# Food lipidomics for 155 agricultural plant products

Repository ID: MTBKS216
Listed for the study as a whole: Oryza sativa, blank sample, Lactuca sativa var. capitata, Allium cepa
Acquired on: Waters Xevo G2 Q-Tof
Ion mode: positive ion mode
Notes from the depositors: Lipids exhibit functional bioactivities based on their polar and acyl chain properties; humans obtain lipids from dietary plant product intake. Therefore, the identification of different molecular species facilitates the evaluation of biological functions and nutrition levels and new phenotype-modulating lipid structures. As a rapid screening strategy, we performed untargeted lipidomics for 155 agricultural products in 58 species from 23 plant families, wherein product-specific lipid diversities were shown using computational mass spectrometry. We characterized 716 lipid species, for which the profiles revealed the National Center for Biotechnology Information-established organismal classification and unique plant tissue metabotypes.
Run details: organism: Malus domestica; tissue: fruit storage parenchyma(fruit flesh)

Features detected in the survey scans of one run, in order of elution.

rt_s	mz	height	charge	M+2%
3	128.108	2.6e2	-	-
3	155.974	3.7e2	-	-
4	241.208	2.4e2	-	-
4	182.991	2.1e2	-	-
5	391.277	2.6e2	-	-
5	169.126	2.3e2	-	-
6	251.191	4.7e2	-	-
7	170.129	6.0e2	-	-
7	182.985	3.1e2	-	-
7	129.101	2.8e2	-	-
7	207.156	2.0e2	-	-
8	146.981	2.7e2	-	-
8	199.166	2.0e2	-	-
9	144.982	7.1e2	-	-
9	197.002	7.5e2	-	-
9	149.024	3.2e2	-	-
9	155.972	3.2e2	-	-
9	301.211	2.2e2	-	-
10	190.963	5.3e2	-	-
10	169.135	2.3e2	-	-
11	146.977	3.7e2	-	-
12	144.984	3.5e2	-	-
12	103.956	2.4e2	-	-
12	155.976	3.4e2	-	-
12	301.222	2.4e2	-	-
14	207.072	5.8e2	-	-
14	223.126	4.5e2	-	-
14	1155.294	2.2e2	-	-
16	343.124	7.6e2	-	-
16	115.040	6.1e2	-	-
16	111.044	5.9e2	-	-
16	290.093	4.4e2	-	-
16	149.026	2.9e2	-	-
16	139.113	2.3e2	-	-
18	182.986	5.2e2	-	-
18	295.186	3.3e2	-	-
18	309.112	3.1e2	-	-
19	129.059	6.6e2	-	-
19	220.117	5.7e2	-	-
19	167.110	4.5e2	-	-
